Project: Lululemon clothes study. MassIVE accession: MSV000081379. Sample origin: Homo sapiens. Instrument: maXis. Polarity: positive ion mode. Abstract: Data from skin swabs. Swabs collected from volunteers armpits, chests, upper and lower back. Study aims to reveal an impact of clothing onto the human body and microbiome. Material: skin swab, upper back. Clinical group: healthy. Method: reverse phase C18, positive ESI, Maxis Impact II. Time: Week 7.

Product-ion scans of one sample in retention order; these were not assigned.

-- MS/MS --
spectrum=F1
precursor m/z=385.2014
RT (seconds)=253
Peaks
96.0465 <0.23>
211.1021 <0.20>
223.1379 <0.20>
251.1211 <0.38>
261.1024 <0.17>
263.1562 <0.19>
288.8901 <0.14>
291.0706 <0.27>
300.2404 <0.15>
310.1695 <0.20>
317.8944 <0.34>
321.1980 <0.17>
334.1752 <0.15>
335.0932 <0.15>
341.1793 <0.19>
357.0895 <0.18>
366.8494 <0.30>
370.1830 <0.17>
376.3466 <0.08>
383.2977 <0.11>
385.2054 <1.00>

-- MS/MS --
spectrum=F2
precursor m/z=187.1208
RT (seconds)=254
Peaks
109.0559 <0.09>
147.9364 <0.11>
170.9660 <0.18>
187.1205 <1.00>

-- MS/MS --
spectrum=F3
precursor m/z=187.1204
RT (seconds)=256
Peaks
163.1035 <0.19>
169.0858 <0.19>
170.9685 <0.21>
171.1013 <0.16>
187.1200 <1.00>

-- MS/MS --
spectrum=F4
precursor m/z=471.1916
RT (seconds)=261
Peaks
86.0568 <0.18>
111.1183 <0.19>
124.1218 <0.15>
193.1260 <0.18>
207.1341 <0.16>
209.0428 <0.13>
217.1373 <0.14>
227.0643 <0.21>
230.9337 <0.17>
245.0662 <0.22>
245.1397 <0.16>
263.0791 <0.43>
281.0911 <0.13>
301.0934 <0.34>
318.1435 <0.19>
319.1084 <0.25>
324.8887 <0.13>
403.7765 <0.15>
415.1603 <0.19>
424.8327 <0.14>
451.2380 <0.14>
471.1891 <1.00>

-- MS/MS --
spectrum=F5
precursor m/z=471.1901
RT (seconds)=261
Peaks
163.1143 <0.21>
165.0940 <0.17>
191.0675 <0.20>
227.0619 <0.16>
263.0766 <0.19>
292.1159 <0.21>
292.9027 <0.26>
312.2541 <0.23>
319.1091 <0.23>
335.1712 <0.20>
352.2119 <0.24>
382.4577 <0.15>
404.4742 <0.22>
418.2714 <0.19>
419.8206 <0.22>
426.8147 <0.17>
445.0463 <0.21>
451.8656 <0.14>
454.3115 <0.16>
456.1896 <0.19>
468.9271 <0.23>
471.1906 <1.00>

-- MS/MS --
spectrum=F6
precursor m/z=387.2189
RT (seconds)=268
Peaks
137.0599 <0.11>
195.1011 <0.12>
206.9217 <0.08>
211.0673 <0.07>
221.1521 <0.09>
245.0735 <0.09>
254.8873 <0.07>
260.2021 <0.13>
281.1807 <0.10>
296.9437 <0.09>
301.3249 <0.08>
323.2220 <0.11>
325.1646 <0.08>
334.8525 <0.09>
338.9024 <0.12>
344.1209 <0.10>
370.9266 <0.07>
372.2087 <0.08>
374.1823 <0.09>
376.0993 <0.09>
385.2221 <0.09>
387.2183 <1.00>

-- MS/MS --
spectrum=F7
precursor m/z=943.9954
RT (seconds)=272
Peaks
223.1618 <0.21>
227.1013 <0.19>
285.0814 <0.21>
385.1091 <0.25>
400.7884 <0.35>
418.2209 <0.22>
498.8684 <0.21>
582.3271 <0.23>
590.1867 <0.24>
615.1875 <0.19>
639.2560 <0.19>
745.5706 <0.31>
781.3177 <0.20>
785.6322 <0.19>
814.7668 <0.22>
828.2374 <0.21>
832.6620 <0.22>
869.1882 <0.33>
929.7842 <0.25>
941.5165 <0.22>
941.8098 <0.24>
943.9927 <1.00>

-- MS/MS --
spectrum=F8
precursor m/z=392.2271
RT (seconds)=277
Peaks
113.0604 <1.00>
113.1235 <0.08>
114.0617 <0.15>
118.0520 <0.16>
135.0438 <0.11>
182.9544 <0.10>
213.1471 <0.13>
240.2375 <0.13>
245.1392 <0.10>
258.0929 <0.17>
293.2152 <0.12>
310.1100 <0.07>
310.8996 <0.16>
318.8398 <0.11>
333.1641 <0.16>
362.1541 <0.15>
370.2445 <0.17>
372.9087 <0.07>
381.8567 <0.16>
392.2285 <0.40>

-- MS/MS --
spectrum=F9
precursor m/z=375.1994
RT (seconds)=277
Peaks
111.0447 <0.24>
113.0589 <1.00>
114.0468 <0.23>
149.0648 <0.20>
158.0891 <0.21>
198.1115 <0.29>
266.9855 <0.23>
269.3205 <0.09>
272.2436 <0.20>
280.1667 <0.26>
281.2478 <0.29>
304.8928 <0.23>
306.2086 <0.16>
323.1176 <0.15>
339.8750 <0.19>
359.8762 <0.13>
363.0680 <0.15>
366.0529 <0.31>
369.3790 <0.10>

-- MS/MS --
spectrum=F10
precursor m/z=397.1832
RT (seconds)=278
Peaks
110.0334 <0.09>
157.0866 <0.07>
193.1231 <0.08>
193.1867 <0.07>
209.1479 <0.09>
221.1405 <0.06>
263.8579 <0.13>
295.2101 <0.07>
296.2913 <0.09>
300.0992 <0.10>
301.1592 <0.13>
327.2114 <0.08>
335.1518 <0.11>
337.2477 <0.06>
348.7843 <0.07>
355.1131 <0.09>
365.0058 <0.08>
365.2772 <0.15>
366.3235 <0.07>
381.2538 <0.07>
395.2065 <0.10>
397.1830 <1.00>

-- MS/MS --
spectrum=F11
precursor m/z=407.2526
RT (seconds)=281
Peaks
95.0810 <0.31>
117.0911 <0.26>
139.0504 <0.60>
156.0774 <0.22>
163.1112 <0.24>
167.0773 <0.22>
189.0872 <0.24>
214.1047 <0.20>
215.1054 <0.22>
237.0350 <0.34>
247.2045 <0.28>
249.0773 <0.20>
253.2085 <0.21>
300.0819 <0.22>
301.0936 <0.22>
318.7118 <0.37>
349.2307 <0.20>
350.8702 <0.23>
353.2841 <0.29>
369.1762 <0.21>
379.1142 <0.20>
407.2542 <1.00>

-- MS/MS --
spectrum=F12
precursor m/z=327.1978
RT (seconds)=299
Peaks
121.0635 <0.20>
123.0811 <0.17>
149.0625 <0.23>
168.9799 <0.18>
183.0676 <0.10>
204.1071 <0.13>
209.0501 <0.13>
214.1485 <0.16>
221.0577 <0.19>
223.1203 <0.15>
228.1337 <0.14>
238.9122 <0.09>
283.1816 <0.22>
284.1442 <0.16>
294.2871 <0.09>
308.9225 <0.18>
309.1606 <0.13>
310.9033 <0.09>
316.6745 <0.18>
319.1352 <0.17>
323.8951 <0.09>
327.1987 <1.00>

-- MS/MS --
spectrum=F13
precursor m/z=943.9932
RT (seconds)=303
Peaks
107.9646 <0.14>
163.1085 <0.17>
178.1245 <0.24>
204.0812 <0.14>
347.9923 <0.14>
364.1272 <0.14>
392.1124 <0.14>
397.2239 <0.15>
471.0837 <0.14>
471.1874 <0.15>
476.0718 <0.13>
515.2398 <0.17>
533.3604 <0.28>
599.0731 <0.16>
684.4677 <0.18>
724.4603 <0.15>
781.4898 <0.14>
784.5994 <0.19>
796.6383 <0.16>
838.6486 <0.16>
880.1601 <0.17>
943.9880 <1.00>

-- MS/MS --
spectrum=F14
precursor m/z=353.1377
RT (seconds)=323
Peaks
103.0717 <0.16>
159.0745 <0.07>
171.0439 <0.20>
269.8565 <0.20>
277.1314 <0.17>
298.2354 <0.21>
305.9192 <0.07>
308.2224 <0.17>
312.9005 <0.17>
318.8786 <0.10>
321.2372 <0.15>
340.8667 <0.05>
351.1982 <0.13>
353.1364 <1.00>

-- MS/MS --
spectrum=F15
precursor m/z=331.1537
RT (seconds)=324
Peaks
105.0361 <0.29>
148.9852 <1.00>
149.0233 <0.21>
149.0600 <0.53>
149.1376 <0.28>
163.0627 <0.26>
167.0051 <0.27>
263.1271 <0.18>
279.1674 <0.26>
281.1741 <0.22>
286.9875 <0.20>
290.1573 <0.28>
297.1531 <0.20>
304.9864 <0.23>
314.2159 <0.26>
314.9329 <0.30>
331.1563 <0.46>

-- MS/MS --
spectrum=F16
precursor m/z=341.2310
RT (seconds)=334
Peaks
106.0406 <0.11>
154.9399 <0.15>
160.1111 <0.17>
163.0755 <0.25>
172.9453 <0.16>
173.9420 <0.10>
187.1260 <0.13>
190.9483 <0.15>
191.9568 <0.15>
238.2260 <0.12>
240.2312 <0.18>
247.2357 <0.15>
263.2177 <0.09>
264.0843 <0.12>
274.8322 <0.22>
317.0251 <0.14>
318.8965 <0.11>
323.1175 <0.10>
325.0750 <0.10>
325.1418 <0.15>
339.2374 <0.13>
341.2286 <1.00>

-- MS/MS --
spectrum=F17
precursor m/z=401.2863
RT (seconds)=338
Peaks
85.1060 <0.10>
126.0056 <0.11>
206.8672 <0.16>
217.1428 <0.09>
221.1906 <0.13>
245.0766 <0.10>
249.0771 <0.14>
276.9590 <0.10>
296.9780 <0.12>
305.1151 <0.10>
330.9936 <0.11>
331.1566 <0.09>
345.1339 <0.16>
359.1508 <0.12>
369.0993 <0.11>
374.3672 <0.18>
380.1265 <0.11>
382.1794 <0.11>
384.1792 <0.10>
385.1244 <0.12>
385.3471 <0.11>
401.2856 <1.00>

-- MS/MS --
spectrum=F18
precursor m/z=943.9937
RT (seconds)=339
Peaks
189.1499 <0.25>
281.1738 <0.20>
291.1892 <0.23>
309.1634 <0.19>
323.1743 <0.20>
355.2851 <0.20>
379.1524 <0.31>
389.8282 <0.24>
500.2964 <0.20>
527.1828 <0.21>
557.3087 <0.24>
561.6139 <0.18>
562.1804 <0.21>
562.7424 <0.17>
679.3914 <0.22>
692.9282 <0.22>
731.3045 <0.29>
785.6421 <0.22>
820.8364 <0.25>
840.7137 <0.23>
863.9517 <0.21>
943.9890 <1.00>

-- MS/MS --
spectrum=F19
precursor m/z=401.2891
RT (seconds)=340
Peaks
95.0458 <0.09>
101.0676 <0.07>
155.1033 <0.08>
196.9550 <0.07>
198.8910 <0.08>
281.1469 <0.07>
292.1482 <0.08>
297.2969 <0.07>
298.8819 <0.09>
333.2106 <0.07>
337.3822 <0.08>
341.1309 <0.07>
349.2225 <0.08>
359.1277 <0.08>
364.1418 <0.07>
367.2188 <0.07>
372.9001 <0.08>
379.1056 <0.08>
381.1012 <0.11>
382.1477 <0.08>
383.1567 <0.09>
401.2887 <1.00>

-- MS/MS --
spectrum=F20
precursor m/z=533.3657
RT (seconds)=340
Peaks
169.0752 <0.22>
202.0773 <0.18>
215.0611 <0.22>
220.0870 <0.12>
224.1143 <0.18>
247.0537 <0.18>
275.1223 <0.18>
277.1874 <0.18>
343.2823 <0.15>
345.2037 <0.17>
377.8658 <0.21>
401.8287 <0.18>
443.2054 <0.21>
452.3668 <0.19>
485.7926 <0.16>
507.4978 <0.15>
508.4995 <0.17>
509.9908 <0.22>
514.9949 <0.13>
523.9182 <0.28>
531.2919 <0.23>
533.3638 <1.00>

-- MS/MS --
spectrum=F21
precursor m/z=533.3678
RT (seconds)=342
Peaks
187.1287 <0.10>
190.1647 <0.06>
223.2033 <0.11>
229.1512 <0.08>
272.8976 <0.09>
273.8228 <0.10>
301.0967 <0.06>
304.8995 <0.07>
375.2463 <0.11>
377.1621 <0.08>
381.8486 <0.10>
387.1868 <0.09>
415.2448 <0.08>
422.0004 <0.08>
422.2581 <0.10>
453.1979 <0.09>
476.2282 <0.10>
492.3332 <0.07>
507.4940 <0.09>
518.9758 <0.08>
531.3569 <0.13>
533.3674 <1.00>

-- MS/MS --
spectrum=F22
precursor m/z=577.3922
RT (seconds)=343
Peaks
219.1368 <0.10>
289.1064 <0.10>
289.2080 <0.08>
303.1838 <0.09>
311.1554 <0.09>
330.1859 <0.10>
337.0935 <0.08>
367.2725 <0.09>
373.6544 <0.10>
397.1481 <0.09>
427.7633 <0.12>
443.9229 <0.09>
463.1294 <0.10>
464.1585 <0.10>
471.8140 <0.08>
513.2477 <0.08>
536.8656 <0.11>
547.8384 <0.09>
568.3069 <0.09>
574.4525 <0.09>
575.1639 <0.12>
577.3915 <1.00>

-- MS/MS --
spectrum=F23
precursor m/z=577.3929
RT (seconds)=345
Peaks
143.0693 <0.11>
192.1772 <0.10>
220.1017 <0.10>
228.1301 <0.13>
276.1274 <0.12>
294.2077 <0.18>
296.3670 <0.11>
297.1080 <0.10>
297.1766 <0.12>
316.1882 <0.10>
375.1299 <0.11>
392.8929 <0.10>
440.2337 <0.13>
467.7304 <0.15>
485.2527 <0.11>
497.7248 <0.11>
505.7227 <0.10>
507.1748 <0.10>
508.0048 <0.11>
542.3331 <0.11>
574.3900 <0.15>
577.3925 <1.00>

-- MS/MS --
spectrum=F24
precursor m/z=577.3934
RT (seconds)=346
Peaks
193.0787 <0.10>
244.1579 <0.13>
258.8932 <0.12>
275.1267 <0.15>
287.1158 <0.11>
291.1590 <0.10>
314.9719 <0.17>
321.2087 <0.12>
335.2427 <0.12>
340.9146 <0.11>
347.3166 <0.15>
363.1816 <0.13>
369.3597 <0.10>
378.7302 <0.15>
379.2963 <0.16>
382.8534 <0.10>
464.8286 <0.11>
512.8469 <0.16>
563.2959 <0.16>
574.7730 <0.17>
575.1168 <0.12>
577.3925 <1.00>

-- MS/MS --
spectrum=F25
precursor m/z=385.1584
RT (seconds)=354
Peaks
98.9765 <0.21>
133.0653 <0.19>
213.0771 <0.21>
214.1015 <0.21>
225.1525 <0.23>
239.1304 <0.25>
243.1571 <0.21>
261.1763 <0.41>
287.1882 <0.31>
304.1210 <0.20>
305.1973 <0.28>
306.1944 <0.19>
317.2022 <0.26>
334.2041 <0.23>
349.1420 <0.51>
357.3491 <0.21>
366.2964 <0.19>
367.1511 <0.50>
367.7079 <0.19>
368.1490 <0.23>
383.2952 <0.21>
385.1574 <1.00>

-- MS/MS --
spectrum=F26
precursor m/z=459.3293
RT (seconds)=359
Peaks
161.1334 <0.15>
200.9837 <0.14>
227.1301 <0.15>
236.1344 <0.13>
255.1420 <0.14>
261.0318 <0.17>
307.0630 <0.20>
311.3036 <0.22>
315.2124 <0.20>
322.8528 <0.14>
327.1790 <0.15>
351.0940 <0.17>
396.1731 <0.14>
399.3584 <0.16>
403.2121 <0.15>
426.0112 <0.22>
431.0241 <0.15>
436.9234 <0.24>
439.2451 <0.13>
439.3327 <0.13>
457.2545 <0.20>
459.3279 <1.00>

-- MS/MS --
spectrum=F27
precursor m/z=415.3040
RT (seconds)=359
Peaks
205.0498 <0.08>
251.0771 <0.14>
262.3204 <0.04>
265.0789 <0.13>
285.1083 <0.21>
291.0946 <0.17>
295.1725 <0.04>
300.8275 <0.27>
316.1678 <0.20>
320.1212 <0.13>
320.8699 <0.18>
355.0455 <0.20>
413.1700 <0.11>
415.3035 <1.00>

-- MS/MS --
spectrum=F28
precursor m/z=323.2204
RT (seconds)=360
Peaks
85.1080 <0.08>
190.9237 <0.10>
231.0576 <0.06>
236.1712 <0.07>
239.0599 <0.14>
241.0376 <0.11>
245.0301 <0.11>
283.1547 <0.08>
303.1116 <0.08>
305.1398 <0.03>
321.2465 <0.12>
323.2208 <1.00>

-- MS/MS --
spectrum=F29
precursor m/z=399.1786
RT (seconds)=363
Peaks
99.0418 <0.12>
149.0086 <0.13>
154.0189 <0.13>
161.1355 <0.12>
177.1157 <0.14>
179.0610 <0.14>
187.1121 <0.16>
206.1029 <0.12>
215.0114 <0.10>
291.8896 <0.12>
296.2962 <0.20>
305.1669 <0.12>
321.1725 <0.11>
332.2226 <0.12>
334.2074 <0.23>
363.2152 <0.13>
368.2691 <0.21>
379.2259 <0.15>
380.6582 <0.16>
381.1557 <0.16>
397.2471 <0.11>
399.1782 <1.00>

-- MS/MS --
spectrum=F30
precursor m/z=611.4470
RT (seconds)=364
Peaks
123.0433 <0.09>
211.1511 <0.08>
227.0697 <0.09>
228.0671 <0.08>
265.1422 <0.07>
301.1311 <0.07>
309.2272 <0.11>
311.2190 <0.81>
312.2238 <0.29>
319.1985 <0.08>
320.2082 <0.08>
323.2196 <1.00>
324.2220 <0.30>
325.1859 <0.08>
325.2169 <0.10>
350.6607 <0.09>
387.0415 <0.07>
443.2896 <0.10>
464.3346 <0.14>
464.8497 <0.08>
470.3382 <0.07>
609.2638 <0.07>

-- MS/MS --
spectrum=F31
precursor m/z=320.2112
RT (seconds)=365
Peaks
95.0828 <0.26>
109.1011 <0.35>
129.0551 <0.24>
135.1570 <0.29>
141.1348 <0.27>
147.1162 <0.27>
149.0112 <0.29>
154.1204 <0.34>
167.0244 <0.26>
191.1827 <0.25>
217.1223 <0.32>
223.0497 <0.38>
265.1489 <0.55>
283.1334 <0.42>
283.1591 <1.00>
283.2253 <0.29>
285.1652 <0.28>
301.1585 <0.39>
301.1653 <0.36>
302.1669 <0.31>
302.2401 <0.34>
320.2119 <0.70>

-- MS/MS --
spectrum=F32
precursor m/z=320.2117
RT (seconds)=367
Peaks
91.0522 <0.59>
149.0182 <1.00>
150.1215 <0.70>
171.1009 <0.57>
191.1846 <0.54>
209.1992 <0.57>
216.1194 <0.67>
223.0452 <0.43>
226.1521 <0.72>
227.2018 <0.65>
265.1526 <0.63>
283.1572 <0.74>
283.2209 <0.20>
284.1667 <0.43>
298.0320 <0.76>
301.1653 <0.30>
301.2274 <0.80>
302.1268 <0.48>
302.1736 <0.59>
302.2099 <0.48>
302.9061 <0.37>

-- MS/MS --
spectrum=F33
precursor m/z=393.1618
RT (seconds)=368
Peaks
137.0971 <0.21>
167.0204 <0.25>
212.9346 <0.25>
240.1693 <0.16>
243.8746 <0.24>
255.1544 <0.32>
267.1659 <0.14>
273.1837 <0.30>
285.1349 <0.22>
285.1733 <0.16>
293.2421 <0.15>
297.2422 <0.39>
303.1822 <0.58>
304.1869 <0.38>
305.2019 <0.18>
311.0361 <0.26>
321.1933 <0.26>
373.2082 <0.19>
375.1612 <0.26>
376.1609 <0.21>
391.2451 <0.15>
393.1645 <1.00>

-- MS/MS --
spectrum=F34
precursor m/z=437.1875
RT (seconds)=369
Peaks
102.0593 <0.25>
209.0500 <0.24>
225.1519 <0.28>
243.1612 <0.41>
285.1789 <0.25>
287.1294 <0.21>
288.2001 <0.25>
297.1361 <0.22>
305.1988 <0.39>
341.2420 <0.21>
341.2773 <0.23>
375.2315 <0.24>
376.2452 <0.26>
377.2651 <0.21>
411.1766 <0.22>
415.1801 <0.22>
417.0081 <0.37>
421.2199 <0.21>
422.2543 <0.21>
435.2169 <0.21>
435.2763 <0.31>
437.1887 <1.00>

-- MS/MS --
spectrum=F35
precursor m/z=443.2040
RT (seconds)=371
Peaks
133.0538 <0.07>
133.0860 <0.08>
142.9361 <0.07>
193.0702 <0.07>
195.0621 <0.08>
240.9260 <0.08>
240.9909 <0.06>
275.1986 <0.05>
320.2317 <0.05>
321.2085 <0.10>
361.1955 <0.05>
363.2597 <0.08>
363.3294 <0.06>
364.2448 <0.06>
364.3094 <0.06>
365.1500 <0.05>
395.1823 <0.06>
401.1668 <0.06>
419.1985 <0.07>
420.1858 <0.04>
437.1740 <0.07>
443.2054 <1.00>

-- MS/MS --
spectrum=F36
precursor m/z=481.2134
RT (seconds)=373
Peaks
155.0714 <0.10>
181.0710 <0.11>
207.1367 <0.19>
221.0783 <0.12>
223.1356 <0.11>
241.1513 <0.18>
243.1663 <0.12>
261.1711 <0.18>
287.1838 <0.12>
309.1744 <0.12>
331.2190 <0.32>
332.2196 <0.10>
375.2478 <0.21>
376.2425 <0.12>
379.1646 <0.11>
386.3255 <0.10>
401.2567 <0.18>
402.2529 <0.11>
420.2668 <0.20>
438.2397 <0.17>
457.0219 <0.10>
481.2178 <1.00>

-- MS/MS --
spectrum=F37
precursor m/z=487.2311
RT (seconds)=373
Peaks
85.0988 <0.05>
89.0606 <0.07>
117.0868 <0.05>
136.0083 <0.06>
151.0555 <0.05>
179.1175 <0.05>
182.0774 <0.06>
184.9397 <0.05>
224.0077 <0.06>
244.1706 <0.05>
333.1388 <0.07>
367.2949 <0.05>
383.2787 <0.05>
389.1059 <0.05>
394.1464 <0.05>
407.2756 <0.06>
407.2985 <0.05>
407.3555 <0.06>
478.0044 <0.06>
485.1358 <0.06>
485.1884 <0.05>
487.2290 <1.00>

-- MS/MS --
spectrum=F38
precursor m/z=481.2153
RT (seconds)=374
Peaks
99.9877 <0.15>
133.0747 <0.14>
192.0288 <0.11>
205.1611 <0.13>
225.0342 <0.12>
225.1511 <0.14>
241.1490 <0.11>
261.1668 <0.16>
272.8848 <0.11>
281.1344 <0.16>
287.1877 <0.26>
305.1994 <0.15>
375.2445 <0.16>
379.0951 <0.15>
397.1252 <0.15>
419.2667 <0.29>
440.7533 <0.11>
448.3490 <0.11>
456.1754 <0.17>
462.3508 <0.11>
465.2672 <0.13>
481.2167 <1.00>

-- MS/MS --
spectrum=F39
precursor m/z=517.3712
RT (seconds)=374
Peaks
121.0679 <0.10>
189.1229 <0.13>
207.0309 <0.19>
238.9584 <0.08>
243.1292 <0.18>
244.9273 <0.13>
245.1362 <0.09>
267.1549 <0.11>
305.2477 <0.09>
331.2224 <0.09>
333.2006 <0.14>
351.8484 <0.16>
358.8835 <0.09>
407.3416 <0.11>
431.2683 <0.14>
472.8018 <0.12>
483.3215 <0.08>
501.1131 <0.13>
510.0012 <0.14>
515.2676 <0.09>
515.3732 <0.25>
517.3734 <1.00>

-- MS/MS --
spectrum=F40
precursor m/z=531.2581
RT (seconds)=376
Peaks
329.1883 <0.07>
397.8712 <0.07>
411.3099 <0.10>
412.3120 <0.07>
413.2669 <0.09>
419.1580 <0.06>
420.1820 <0.05>
421.7673 <0.07>
444.8050 <0.06>
450.3875 <0.08>
451.3643 <0.06>
451.4912 <0.07>
456.0983 <0.06>
471.2999 <0.07>
507.2744 <0.07>
520.2380 <0.08>
525.4336 <0.06>
528.3455 <0.09>
529.2473 <0.07>
529.3336 <0.07>
529.3632 <0.06>
531.2559 <1.00>

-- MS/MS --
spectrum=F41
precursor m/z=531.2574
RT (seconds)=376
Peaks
85.1024 <0.06>
171.0647 <0.06>
271.1862 <0.05>
275.2019 <0.05>
327.1318 <0.06>
377.9747 <0.05>
379.2224 <0.06>
399.1869 <0.05>
411.3074 <0.13>
413.2604 <0.12>
424.4953 <0.06>
427.2991 <0.06>
428.3033 <0.06>
429.1444 <0.06>
435.2677 <0.06>
453.3039 <0.05>
476.1238 <0.05>
482.2268 <0.05>
498.4855 <0.07>
529.2487 <0.05>
529.4352 <0.05>
531.2565 <1.00>

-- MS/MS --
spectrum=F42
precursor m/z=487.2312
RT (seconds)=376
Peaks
89.0576 <0.09>
119.0884 <0.06>
133.0883 <0.10>
221.0810 <0.06>
239.1211 <0.08>
239.1521 <0.08>
311.2540 <0.07>
360.9457 <0.06>
364.2107 <0.06>
383.2831 <0.11>
389.8402 <0.08>
407.3393 <0.28>
408.3472 <0.25>
409.3347 <0.06>
423.2776 <0.07>
441.4887 <0.07>
454.7891 <0.07>
462.1445 <0.06>
465.2621 <0.09>
471.1397 <0.09>
484.3677 <0.07>
487.2300 <1.00>

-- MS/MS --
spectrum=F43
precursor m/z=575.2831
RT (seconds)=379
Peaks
239.0928 <0.07>
239.1852 <0.07>
241.0244 <0.07>
283.1302 <0.07>
334.2178 <0.07>
336.8333 <0.07>
350.2537 <0.06>
367.8636 <0.07>
399.8705 <0.11>
407.2837 <0.06>
408.2891 <0.08>
412.6870 <0.06>
449.7270 <0.06>
455.3328 <0.09>
457.3439 <0.06>
496.3368 <0.07>
507.9683 <0.06>
551.0537 <0.06>
554.9828 <0.06>
556.3113 <0.06>
573.3429 <0.11>
575.2823 <1.00>

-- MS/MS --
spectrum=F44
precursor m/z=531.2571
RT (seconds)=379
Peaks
85.1003 <0.08>
118.0970 <0.07>
133.0741 <0.10>
230.2102 <0.06>
302.2789 <0.09>
331.1739 <0.06>
352.7889 <0.09>
358.2146 <0.08>
358.7123 <0.07>
369.1595 <0.06>
415.2842 <0.06>
427.2931 <0.06>
443.1985 <0.07>
451.2718 <0.07>
451.3571 <0.11>
493.2337 <0.07>
499.1469 <0.08>
507.9998 <0.11>
509.2573 <0.07>
513.0258 <0.07>
529.3273 <0.14>
531.2537 <1.00>

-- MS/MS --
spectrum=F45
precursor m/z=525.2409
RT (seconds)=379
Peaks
133.0672 <0.17>
207.0586 <0.14>
227.1653 <0.15>
241.1449 <0.18>
243.1578 <0.15>
246.0527 <0.16>
251.0631 <0.14>
253.1948 <0.18>
261.1756 <0.16>
279.1818 <0.15>
287.1941 <0.16>
313.2116 <0.15>
331.2101 <0.24>
372.8304 <0.14>
375.2453 <0.16>
399.3212 <0.17>
401.2575 <0.15>
445.2938 <0.29>
471.3158 <0.18>
513.5356 <0.16>
518.3123 <0.25>
525.2384 <1.00>

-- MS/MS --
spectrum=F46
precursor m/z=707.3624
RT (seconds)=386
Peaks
184.9453 <0.04>
253.0947 <0.04>
283.1186 <0.03>
297.1697 <0.04>
299.0724 <0.03>
301.2288 <0.03>
345.2309 <0.04>
393.3130 <0.03>
397.1255 <0.04>
398.1978 <0.03>
399.0009 <0.03>
407.1692 <0.03>
454.2680 <0.03>
543.3885 <0.04>
579.3715 <0.03>
587.2980 <0.03>
587.4146 <0.19>
588.4166 <0.09>
607.4321 <0.03>
628.4673 <0.03>
704.9130 <0.04>
707.3635 <1.00>

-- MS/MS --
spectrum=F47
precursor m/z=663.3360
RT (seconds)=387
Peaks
177.0554 <0.06>
195.0654 <0.06>
239.0852 <0.05>
298.1708 <0.05>
349.1308 <0.06>
353.1798 <0.09>
365.8324 <0.06>
369.0658 <0.05>
375.2124 <0.07>
505.2546 <0.06>
543.3885 <0.32>
544.3837 <0.06>
545.3887 <0.05>
559.3906 <0.06>
561.3845 <0.05>
564.7585 <0.06>
583.3969 <0.06>
659.4128 <0.05>
659.6583 <0.08>
661.3934 <0.05>
661.4600 <0.05>
663.3380 <1.00>

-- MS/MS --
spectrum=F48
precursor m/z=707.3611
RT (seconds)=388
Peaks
229.1572 <0.12>
239.0842 <0.13>
311.8692 <0.10>
356.1605 <0.15>
363.2478 <0.09>
375.3080 <0.09>
384.2807 <0.10>
396.1964 <0.09>
438.5103 <0.09>
454.6999 <0.11>
495.7238 <0.10>
544.3764 <0.10>
546.2971 <0.10>
587.4089 <0.26>
588.4099 <0.12>
589.4172 <0.10>
605.4115 <0.11>
606.4655 <0.11>
628.5856 <0.09>
657.2141 <0.12>
663.3599 <0.10>
707.3611 <1.00>

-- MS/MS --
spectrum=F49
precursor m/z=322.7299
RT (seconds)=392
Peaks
167.0127 <0.55>
177.1609 <0.73>
181.0815 <0.67>
197.0055 <0.52>
199.0316 <0.45>
223.0336 <0.80>
233.0625 <0.60>
235.0368 <0.32>
278.8479 <0.52>
279.2371 <0.50>
283.2615 <0.75>
285.1741 <0.88>
286.2389 <0.40>
303.1874 <0.58>
315.8239 <0.77>
321.1156 <0.73>
321.1453 <1.00>

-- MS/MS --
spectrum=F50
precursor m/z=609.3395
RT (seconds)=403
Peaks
251.1493 <0.08>
265.1044 <0.09>
278.1831 <0.09>
283.0905 <0.07>
285.1045 <0.08>
312.1891 <0.06>
344.2500 <0.08>
351.1905 <0.07>
365.2335 <0.06>
397.1640 <0.07>
405.2574 <0.05>
425.2751 <0.07>
441.1329 <0.08>
536.2982 <0.07>
539.0412 <0.07>
565.1685 <0.07>
577.3486 <0.07>
605.9503 <0.07>
606.6318 <0.09>
607.3236 <0.08>
607.4316 <0.07>
609.3388 <1.00>

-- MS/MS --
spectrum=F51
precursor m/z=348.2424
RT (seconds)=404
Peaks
95.0848 <0.57>
119.0841 <0.61>
219.2108 <0.50>
223.0338 <0.52>
237.2282 <0.48>
238.2271 <0.57>
242.0186 <0.55>
293.1810 <0.30>
311.1907 <1.00>
311.2682 <0.41>
312.1901 <0.54>
312.2563 <0.36>
314.2513 <0.39>
329.1940 <0.48>
329.2621 <0.71>
330.8525 <0.43>
331.3163 <0.25>
338.2357 <0.57>
348.2376 <0.52>

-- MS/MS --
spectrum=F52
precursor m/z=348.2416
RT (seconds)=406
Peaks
82.0710 <0.22>
95.0859 <0.24>
97.1053 <0.29>
108.0888 <0.25>
111.0776 <0.43>
112.0310 <0.26>
125.0952 <0.21>
135.1150 <0.21>
149.0123 <0.26>
150.0852 <0.25>
151.0039 <0.22>
237.2224 <0.49>
238.2220 <0.24>
255.2149 <0.22>
293.1768 <0.54>
311.1917 <0.57>
322.9634 <0.22>
329.2007 <0.52>
329.2694 <0.26>
330.2705 <0.21>
331.2922 <0.23>
348.2384 <1.00>

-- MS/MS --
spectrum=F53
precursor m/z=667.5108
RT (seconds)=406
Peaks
112.0331 <0.03>
121.1049 <0.03>
193.1201 <0.03>
230.1298 <0.03>
292.6832 <0.03>
311.1908 <0.04>
337.1054 <0.05>
339.1718 <0.03>
339.2512 <0.55>
340.2554 <0.11>
341.2541 <0.04>
342.2401 <0.10>
342.7440 <0.05>
348.2377 <0.08>
348.7495 <0.03>
351.2491 <1.00>
352.2538 <0.13>
353.2537 <0.03>
504.4703 <0.03>
506.8617 <0.03>
507.3801 <0.03>
665.3926 <0.03>

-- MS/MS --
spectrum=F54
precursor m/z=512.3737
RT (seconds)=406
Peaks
95.0828 <0.17>
97.0996 <0.19>
111.1244 <0.27>
121.0984 <0.20>
149.1303 <0.16>
175.9966 <0.18>
194.1316 <0.19>
219.1989 <0.19>
230.1328 <0.64>
232.1289 <0.27>
289.1760 <0.25>
293.1806 <0.30>
294.1842 <0.43>
311.1912 <0.46>
313.1884 <0.20>
348.2407 <1.00>
348.7410 <0.23>
349.2424 <0.17>
357.2362 <0.27>
364.2450 <0.21>
459.2978 <0.22>
510.5448 <0.17>

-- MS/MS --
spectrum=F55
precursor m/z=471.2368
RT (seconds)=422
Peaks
135.0783 <0.18>
137.9145 <0.05>
184.0575 <0.25>
219.0072 <0.20>
222.9950 <0.22>
281.2441 <0.15>
368.8544 <0.12>
391.8126 <0.22>
392.2818 <0.13>
396.7991 <0.22>
428.0601 <0.12>
436.3361 <0.29>
448.7826 <0.17>
449.0020 <0.18>
465.8121 <0.11>
469.1318 <0.24>
469.3130 <0.19>
471.2349 <1.00>

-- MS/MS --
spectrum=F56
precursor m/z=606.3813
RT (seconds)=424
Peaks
103.0657 <0.22>
250.1472 <0.19>
254.2204 <0.17>
255.2296 <0.34>
256.2350 <0.31>
270.2495 <0.16>
271.1571 <0.19>
298.1258 <0.17>
305.0216 <0.19>
371.2877 <0.19>
471.2256 <0.22>
475.3340 <0.17>
515.3444 <0.17>
559.3992 <0.21>
570.3752 <0.21>
571.9220 <0.20>
571.9839 <0.17>
581.3139 <0.17>
603.3072 <0.17>
603.9041 <0.39>
604.4039 <0.17>
606.3776 <1.00>

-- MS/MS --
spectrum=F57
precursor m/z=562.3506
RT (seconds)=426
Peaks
133.0861 <0.16>
189.1091 <0.15>
217.0696 <0.14>
237.1883 <0.20>
255.2308 <0.36>
256.2381 <0.19>
257.2425 <0.13>
269.3041 <0.14>
282.0599 <0.14>
302.1761 <0.15>
360.9877 <0.18>
409.0836 <0.17>
434.2757 <0.16>
449.2135 <0.15>
526.8408 <0.14>
532.8641 <0.14>
545.4042 <0.13>
558.6549 <0.15>
559.2920 <0.16>
559.8711 <0.16>
560.5392 <0.19>
562.3503 <1.00>

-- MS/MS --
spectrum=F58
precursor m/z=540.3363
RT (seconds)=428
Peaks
100.0853 <0.13>
115.1148 <0.14>
147.1044 <0.18>
255.2334 <0.40>
255.3190 <0.14>
256.2379 <0.15>
272.8881 <0.10>
289.1681 <0.12>
329.1236 <0.12>
333.1788 <0.11>
337.0973 <0.11>
419.2502 <0.13>
424.8942 <0.10>
440.1222 <0.16>
457.3442 <0.18>
463.1819 <0.11>
496.5029 <0.13>
504.9856 <0.17>
515.9008 <0.11>
523.3638 <0.12>
536.9940 <0.12>
540.3376 <1.00>

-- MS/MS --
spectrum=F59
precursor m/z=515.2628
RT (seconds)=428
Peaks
104.0771 <0.14>
127.1485 <0.15>
133.0862 <0.14>
147.1015 <0.13>
195.1181 <0.16>
209.1337 <0.13>
239.1493 <0.16>
246.2287 <0.14>
253.1706 <0.15>
255.2347 <0.80>
256.2184 <0.14>
256.2408 <0.13>
257.1341 <0.14>
374.8535 <0.19>
435.3698 <0.27>
442.2220 <0.13>
455.3209 <0.15>
479.8429 <0.15>
483.8164 <0.22>
508.7338 <0.20>
513.3414 <0.28>
515.2628 <1.00>

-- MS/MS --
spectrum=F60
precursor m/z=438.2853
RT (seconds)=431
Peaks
83.0846 <0.34>
123.1143 <0.27>
133.0816 <0.36>
177.1136 <0.27>
202.1346 <0.06>
209.0358 <0.16>
241.2450 <0.20>
243.1790 <0.26>
254.2047 <0.07>
298.2360 <0.18>
316.2212 <0.19>
334.2012 <0.20>
375.1968 <0.21>
377.2054 <0.21>
380.7916 <0.22>
385.8055 <0.08>
391.8450 <0.10>
413.7697 <0.26>
416.9802 <0.16>
421.1793 <0.33>
438.2864 <1.00>
